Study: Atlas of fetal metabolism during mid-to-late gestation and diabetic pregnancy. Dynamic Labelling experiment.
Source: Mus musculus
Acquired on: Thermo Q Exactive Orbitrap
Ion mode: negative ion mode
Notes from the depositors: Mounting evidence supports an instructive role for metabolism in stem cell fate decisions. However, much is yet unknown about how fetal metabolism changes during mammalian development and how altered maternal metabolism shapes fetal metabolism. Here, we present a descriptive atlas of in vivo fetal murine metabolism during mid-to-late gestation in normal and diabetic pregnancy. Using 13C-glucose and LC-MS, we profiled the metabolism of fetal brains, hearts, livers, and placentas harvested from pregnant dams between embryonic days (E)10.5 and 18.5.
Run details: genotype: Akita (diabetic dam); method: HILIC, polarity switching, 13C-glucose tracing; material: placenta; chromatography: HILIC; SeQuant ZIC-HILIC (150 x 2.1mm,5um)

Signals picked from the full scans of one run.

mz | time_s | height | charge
232.9232 | 258 | 2.2e4 | -
84.0439 | 258 | 2.1e4 | -
253.1181 | 258 | 1.6e4 | -
179.0785 | 258 | 1.4e4 | -
390.1322 | 258 | 1.4e4 | -
109.9404 | 258 | 1.1e4 | -
142.0493 | 258 | 1.1e4 | -
121.0391 | 258 | 9.9e3 | -
244.9043 | 262 | 1.1e5 | -
283.1626 | 262 | 1.0e5 | -
126.9856 | 262 | 6.4e4 | -
158.0806 | 262 | 6.4e4 | -
170.0778 | 262 | 5.5e4 | -
131.0827 | 262 | 4.7e4 | -
278.1231 | 262 | 3.8e4 | -
225.0535 | 262 | 2.8e4 | -
174.0154 | 262 | 2.8e4 | -
214.0682 | 262 | 2.2e4 | -
366.8420 | 262 | 2.2e4 | -
283.0671 | 262 | 2.0e4 | -
432.8134 | 262 | 1.8e4 | -
106.9793 | 262 | 1.7e4 | -
417.1779 | 262 | 1.7e4 | -
250.0555 | 262 | 1.6e4 | -
221.0804 | 262 | 1.3e4 | -
210.0910 | 262 | 8.6e3 | -
126.0544 | 262 | 8.3e3 | -
142.0856 | 265 | 1.8e5 | 1
301.1189 | 265 | 8.0e4 | -
203.0658 | 265 | 5.4e4 | -
260.8784 | 265 | 4.7e4 | -
326.8499 | 265 | 4.2e4 | -
366.1021 | 265 | 2.5e4 | -
110.9837 | 265 | 2.4e4 | -
207.0025 | 265 | 2.1e4 | -
209.0891 | 265 | 1.8e4 | -
206.9098 | 265 | 1.6e4 | -
418.1817 | 265 | 1.5e4 | -
130.0765 | 265 | 1.3e4 | -
136.9413 | 265 | 1.2e4 | -
221.0652 | 265 | 1.1e4 | -
342.8235 | 265 | 1.1e4 | -
95.0235 | 265 | 9.1e3 | -
188.0345 | 268 | 8.3e4 | -
337.0426 | 268 | 6.8e4 | 1
205.0079 | 268 | 4.0e4 | -
220.9430 | 268 | 2.6e4 | -
204.9691 | 268 | 2.4e4 | -
103.0133 | 268 | 2.4e4 | -
404.1654 | 268 | 2.0e4 | -
133.0503 | 268 | 1.2e4 | -
350.1077 | 268 | 1.1e4 | -
365.1335 | 268 | 1.1e4 | -
99.0072 | 271 | 8.8e4 | -
101.0228 | 271 | 8.6e4 | -
319.0751 | 271 | 8.4e4 | -
142.9945 | 271 | 6.0e4 | -
286.0895 | 271 | 4.4e4 | -
183.0258 | 271 | 3.9e4 | -
270.1005 | 271 | 2.7e4 | -
251.0025 | 271 | 1.8e4 | -
141.0152 | 271 | 1.6e4 | -
256.0926 | 271 | 1.3e4 | -
140.9380 | 271 | 1.1e4 | -
96.9911 | 271 | 8.9e3 | -
294.9920 | 274 | 1.6e5 | -
100.0388 | 274 | 7.4e4 | -
155.0445 | 274 | 7.0e4 | -
224.0890 | 274 | 5.5e4 | -
329.0464 | 274 | 4.8e4 | -
180.0320 | 274 | 3.9e4 | -
345.0201 | 274 | 3.8e4 | -
492.1688 | 274 | 3.6e4 | -
293.9958 | 274 | 3.5e4 | -
410.9915 | 274 | 3.3e4 | -
158.9684 | 274 | 2.4e4 | -
220.9820 | 274 | 1.3e4 | -
327.0098 | 274 | 1.3e4 | -
221.1167 | 274 | 1.2e4 | -
242.1020 | 274 | 1.1e4 | -
97.0279 | 274 | 1.1e4 | -
259.1286 | 277 | 1.4e5 | -
113.0340 | 277 | 7.0e4 | -
307.1034 | 277 | 6.5e4 | -
322.0585 | 277 | 5.9e4 | -
225.0979 | 277 | 5.8e4 | -
351.0541 | 277 | 5.0e4 | -
478.1588 | 277 | 4.2e4 | -
157.0239 | 277 | 4.1e4 | -
143.0333 | 277 | 3.8e4 | -
255.1087 | 277 | 2.5e4 | -
182.0556 | 277 | 2.5e4 | -
557.1329 | 277 | 2.5e4 | -
178.0528 | 277 | 2.3e4 | -
221.1533 | 277 | 2.1e4 | -
267.0966 | 277 | 2.0e4 | -
508.1423 | 277 | 2.0e4 | -
262.0272 | 277 | 1.9e4 | -
332.0389 | 277 | 1.9e4 | -
130.0937 | 277 | 1.8e4 | -
144.1094 | 277 | 1.5e4 | -
199.0361 | 277 | 1.4e4 | -
135.0242 | 277 | 1.3e4 | -
307.0645 | 277 | 1.2e4 | -
202.1069 | 281 | 1.7e5 | 1
268.0694 | 281 | 1.7e5 | -
281.0876 | 281 | 1.1e5 | -
160.0962 | 281 | 1.1e5 | -
158.1170 | 281 | 7.9e4 | -
470.1868 | 281 | 6.4e4 | 1
187.0834 | 281 | 5.7e4 | -
116.0746 | 281 | 5.3e4 | -
535.1514 | 281 | 4.8e4 | -
293.1131 | 281 | 4.3e4 | -
192.0320 | 281 | 4.2e4 | -
116.0650 | 281 | 4.1e4 | -
316.0648 | 281 | 4.0e4 | -
284.0349 | 281 | 3.6e4 | -
348.0894 | 281 | 3.4e4 | -
131.0332 | 281 | 2.4e4 | -
116.0777 | 281 | 1.8e4 | -
165.0753 | 281 | 1.7e4 | -
111.0435 | 281 | 1.5e4 | -
215.0910 | 281 | 1.4e4 | -
130.9295 | 281 | 1.3e4 | -
250.0355 | 281 | 1.2e4 | -
271.2267 | 281 | 1.2e4 | -
422.1064 | 284 | 1.6e5 | 1
144.9738 | 284 | 1.5e5 | -
171.0758 | 284 | 1.2e5 | -
264.1075 | 284 | 7.9e4 | -
419.0616 | 284 | 6.6e4 | -
122.9741 | 284 | 6.1e4 | -
357.1238 | 284 | 5.3e4 | -
235.1199 | 284 | 5.1e4 | -
434.2098 | 284 | 4.1e4 | -
437.0721 | 284 | 4.1e4 | -
117.0672 | 284 | 3.3e4 | -
192.1013 | 284 | 2.9e4 | -
249.0454 | 284 | 2.7e4 | -
455.0821 | 284 | 2.7e4 | -
200.1026 | 284 | 2.5e4 | -
150.0214 | 284 | 2.4e4 | -
364.0635 | 284 | 2.1e4 | -
140.9846 | 284 | 2.0e4 | -
501.2295 | 284 | 2.0e4 | -
279.0974 | 284 | 1.9e4 | -
121.0503 | 284 | 1.9e4 | -
213.0763 | 284 | 1.8e4 | -
266.0884 | 284 | 1.7e4 | -
205.1583 | 284 | 1.6e4 | -
233.0766 | 284 | 1.3e4 | -
302.0634 | 284 | 1.2e4 | -
171.0646 | 287 | 1.9e5 | 1
320.1599 | 287 | 1.5e5 | -
127.0748 | 287 | 1.2e5 | -
142.0646 | 287 | 6.3e4 | -
141.0652 | 287 | 5.5e4 | -
220.0813 | 287 | 4.8e4 | -
134.0805 | 287 | 4.6e4 | -
443.1218 | 287 | 4.5e4 | -
198.9903 | 287 | 4.2e4 | -
159.0911 | 287 | 4.1e4 | -
281.0294 | 287 | 4.0e4 | -
157.0965 | 287 | 3.6e4 | -
124.0057 | 287 | 3.4e4 | -
401.1134 | 287 | 3.4e4 | -
166.0601 | 287 | 3.1e4 | -
267.0333 | 287 | 2.9e4 | -
222.0345 | 287 | 2.9e4 | -
317.1310 | 287 | 2.9e4 | -
204.0784 | 287 | 2.8e4 | -
154.0604 | 287 | 2.8e4 | -
211.0821 | 287 | 2.7e4 | -
763.4627 | 287 | 2.6e4 | -
880.5421 | 287 | 2.5e4 | -
295.1493 | 287 | 2.4e4 | -
265.0558 | 287 | 2.4e4 | -
730.3669 | 287 | 2.2e4 | -
212.0579 | 287 | 2.1e4 | -
306.0751 | 287 | 2.1e4 | -
156.0652 | 287 | 2.1e4 | -
207.0493 | 287 | 2.0e4 | -
199.0960 | 287 | 1.9e4 | -
211.1073 | 287 | 1.8e4 | -
114.0544 | 287 | 1.8e4 | -
551.2878 | 287 | 1.8e4 | -
518.1915 | 287 | 1.8e4 | -
312.0898 | 287 | 1.7e4 | -
262.0532 | 287 | 1.7e4 | -
195.0495 | 287 | 1.7e4 | -
188.0912 | 287 | 1.6e4 | -
418.0656 | 287 | 1.5e4 | -
190.0706 | 287 | 1.4e4 | -
227.0910 | 287 | 1.3e4 | -
183.1010 | 287 | 1.3e4 | -
265.0772 | 287 | 1.2e4 | -
185.0440 | 287 | 1.2e4 | -
269.1016 | 287 | 1.2e4 | -
155.0809 | 287 | 1.2e4 | -
243.0859 | 287 | 1.1e4 | -
229.0704 | 287 | 1.0e4 | -
328.1538 | 287 | 1.0e4 | -
145.0602 | 290 | 1.6e5 | -
216.0974 | 290 | 1.5e5 | -
253.0180 | 290 | 1.3e5 | -
118.0493 | 290 | 1.0e5 | -
160.0598 | 290 | 8.9e4 | -
240.0451 | 290 | 6.4e4 | -
81.0442 | 290 | 5.6e4 | -
116.0667 | 290 | 5.6e4 | -
86.0232 | 290 | 5.2e4 | -
128.0701 | 290 | 4.6e4 | -
168.0398 | 290 | 3.9e4 | -
125.0340 | 290 | 3.8e4 | -
613.2880 | 290 | 2.7e4 | -
127.0496 | 290 | 2.7e4 | -
512.1836 | 290 | 2.7e4 | -
189.0752 | 290 | 2.7e4 | -
529.3061 | 290 | 2.7e4 | -
134.9715 | 290 | 2.6e4 | -
181.0351 | 290 | 2.6e4 | -
746.3409 | 290 | 2.6e4 | -
96.9832 | 290 | 2.5e4 | -
187.0597 | 290 | 2.5e4 | -
170.0806 | 290 | 2.4e4 | -
863.4188 | 290 | 2.2e4 | -
236.1039 | 290 | 2.2e4 | -
294.1776 | 290 | 2.0e4 | -
847.4455 | 290 | 2.0e4 | -
184.1074 | 290 | 1.9e4 | -
162.0755 | 290 | 1.9e4 | -
651.2440 | 290 | 1.8e4 | -
235.0073 | 290 | 1.8e4 | -
166.0469 | 290 | 1.8e4 | -
226.1070 | 290 | 1.7e4 | -
197.0916 | 290 | 1.7e4 | -
127.9710 | 290 | 1.6e4 | -
174.0756 | 290 | 1.6e4 | -
240.1420 | 290 | 1.5e4 | -
125.8986 | 290 | 1.5e4 | -
172.0962 | 290 | 1.5e4 | -
138.0544 | 290 | 1.5e4 | -
170.0939 | 290 | 1.5e4 | -
184.0601 | 290 | 1.5e4 | -
158.0594 | 290 | 1.4e4 | -
143.0445 | 290 | 1.4e4 | -
182.9870 | 290 | 1.4e4 | -
88.0024 | 290 | 1.3e4 | -
111.0548 | 290 | 1.3e4 | -
169.1041 | 290 | 1.2e4 | -
244.9304 | 290 | 1.2e4 | -
300.0089 | 293 | 7.0e4 | -
151.0308 | 293 | 6.4e4 | -
116.0743 | 293 | 6.0e4 | -
373.0975 | 293 | 5.9e4 | -
417.0874 | 293 | 5.8e4 | -
151.0179 | 293 | 5.3e4 | -
256.0192 | 293 | 5.2e4 | -
103.0385 | 293 | 4.2e4 | -
246.1082 | 293 | 3.9e4 | -
252.0216 | 293 | 3.4e4 | -
534.1654 | 293 | 2.8e4 | -
290.0868 | 293 | 2.8e4 | -
238.0085 | 293 | 2.8e4 | -
201.0865 | 293 | 2.7e4 | -
173.0440 | 293 | 2.2e4 | -
161.0550 | 293 | 2.1e4 | -
319.1494 | 293 | 1.8e4 | -
107.0428 | 293 | 1.6e4 | -
386.1802 | 293 | 1.6e4 | -
291.1195 | 293 | 1.5e4 | -
138.9996 | 293 | 1.5e4 | -
152.0006 | 293 | 1.4e4 | -
154.9581 | 293 | 1.1e4 | -
205.0814 | 296 | 1.4e5 | -
108.0187 | 296 | 1.3e5 | -
152.0215 | 296 | 1.1e5 | -
433.1916 | 296 | 8.7e4 | 1
188.9804 | 296 | 8.0e4 | -
315.9826 | 296 | 3.1e4 | -
278.0010 | 296 | 3.1e4 | -
260.9044 | 296 | 2.2e4 | -
307.0828 | 296 | 1.9e4 | -
433.0610 | 296 | 1.8e4 | -
116.9328 | 296 | 1.6e4 | -
114.9565 | 296 | 1.4e4 | -
337.9646 | 298 | 4.8e4 | -
108.0278 | 298 | 3.9e4 | -
151.0295 | 298 | 3.6e4 | -
321.9906 | 298 | 3.1e4 | -
343.1127 | 298 | 3.1e4 | -
338.1076 | 298 | 2.9e4 | -
132.0285 | 298 | 2.3e4 | -
150.0166 | 298 | 2.2e4 | -
166.0587 | 298 | 2.1e4 | -
228.9731 | 298 | 1.9e4 | -
293.9752 | 298 | 1.8e4 | -
151.0164 | 298 | 1.6e4 | -
215.0545 | 298 | 1.5e4 | -
119.0333 | 302 | 4.3e4 | -
302.0340 | 302 | 2.1e4 | -
177.0389 | 302 | 1.6e4 | -
136.0387 | 305 | 1.3e5 | -
244.9044 | 305 | 8.5e4 | -
226.9949 | 305 | 5.1e4 | -
376.1162 | 305 | 4.5e4 | -
152.0466 | 305 | 3.5e4 | -
366.8420 | 305 | 3.4e4 | -
310.8762 | 305 | 2.9e4 | -
228.9305 | 305 | 1.6e4 | -
432.8133 | 305 | 1.5e4 | -
253.9048 | 305 | 1.5e4 | -
92.0490 | 305 | 1.4e4 | -
176.0312 | 305 | 1.4e4 | -
226.0110 | 305 | 1.3e4 | -
328.8477 | 305 | 1.2e4 | -
154.0493 | 308 | 1.6e5 | -
326.8498 | 308 | 9.2e4 | -
110.0595 | 308 | 7.9e4 | -
382.8160 | 308 | 6.8e4 | -
464.7610 | 308 | 5.3e4 | -
254.0327 | 308 | 5.2e4 | -
448.7874 | 308 | 3.9e4 | -
188.9377 | 308 | 3.8e4 | -
292.1654 | 308 | 3.3e4 | -
391.8164 | 308 | 2.1e4 | -
228.9921 | 308 | 1.8e4 | -
409.9287 | 308 | 1.7e4 | -
309.8712 | 308 | 1.5e4 | -
447.7824 | 308 | 1.4e4 | -
246.0559 | 308 | 1.4e4 | -
108.0439 | 308 | 1.1e4 | -
163.0595 | 312 | 1.6e5 | -
212.0219 | 312 | 7.6e4 | -
131.0446 | 312 | 7.4e4 | -
222.0968 | 312 | 5.2e4 | -
256.0581 | 312 | 5.1e4 | -
169.0004 | 312 | 4.3e4 | -
241.0928 | 312 | 2.5e4 | -
504.7536 | 312 | 2.3e4 | -
258.0550 | 312 | 2.0e4 | -
211.0380 | 312 | 1.9e4 | -
586.6989 | 312 | 1.8e4 | -
466.7593 | 312 | 1.7e4 | -
252.0647 | 312 | 1.6e4 | -
206.9484 | 312 | 1.5e4 | -
327.9835 | 312 | 1.4e4 | -
522.7253 | 312 | 1.1e4 | -
260.8785 | 315 | 1.9e5 | -
166.0163 | 315 | 4.7e4 | -
226.0376 | 315 | 4.7e4 | -
193.0702 | 315 | 3.2e4 | -
520.7272 | 315 | 2.8e4 | -
262.8766 | 315 | 2.6e4 | -
127.0384 | 315 | 2.2e4 | -
455.0952 | 315 | 2.2e4 | -
229.0469 | 315 | 2.2e4 | -
175.0598 | 315 | 2.0e4 | -
264.0589 | 315 | 1.7e4 | -
132.9218 | 315 | 1.6e4 | -
538.6982 | 315 | 1.5e4 | -
227.0436 | 315 | 1.4e4 | -
206.0291 | 315 | 1.2e4 | -
221.1169 | 315 | 1.1e4 | -
529.7276 | 315 | 1.1e4 | -
287.9912 | 315 | 1.1e4 | -
153.0289 | 318 | 1.9e5 | -
391.5694 | 318 | 1.9e5 | 2
784.1463 | 318 | 1.5e5 | 1
342.8236 | 318 | 1.4e5 | -
270.0641 | 318 | 1.1e5 | -
216.0265 | 318 | 7.1e4 | -
280.0328 | 318 | 3.8e4 | -
255.0873 | 318 | 3.8e4 | -
172.0364 | 318 | 3.8e4 | -
344.8214 | 318 | 3.1e4 | -
265.0429 | 318 | 3.1e4 | -
325.8449 | 318 | 3.0e4 | -
139.0416 | 318 | 2.8e4 | -
528.0510 | 318 | 2.6e4 | -
117.0672 | 318 | 2.5e4 | -
166.0457 | 318 | 2.4e4 | -
602.6729 | 318 | 2.2e4 | -
121.0503 | 318 | 2.1e4 | -
341.1449 | 318 | 2.0e4 | -
124.0500 | 318 | 1.9e4 | -
183.0396 | 318 | 1.6e4 | -
343.9571 | 318 | 1.4e4 | -
384.8143 | 318 | 1.3e4 | -
324.0709 | 318 | 1.2e4 | -
229.0704 | 318 | 1.1e4 | -
398.7897 | 321 | 9.2e4 | -
480.7350 | 321 | 6.7e4 | -
281.0168 | 321 | 5.1e4 | -
178.9324 | 321 | 5.0e4 | -
269.8788 | 321 | 4.3e4 | -
498.7071 | 321 | 3.2e4 | -
206.9099 | 321 | 2.6e4 | -
400.7882 | 321 | 2.6e4 | -
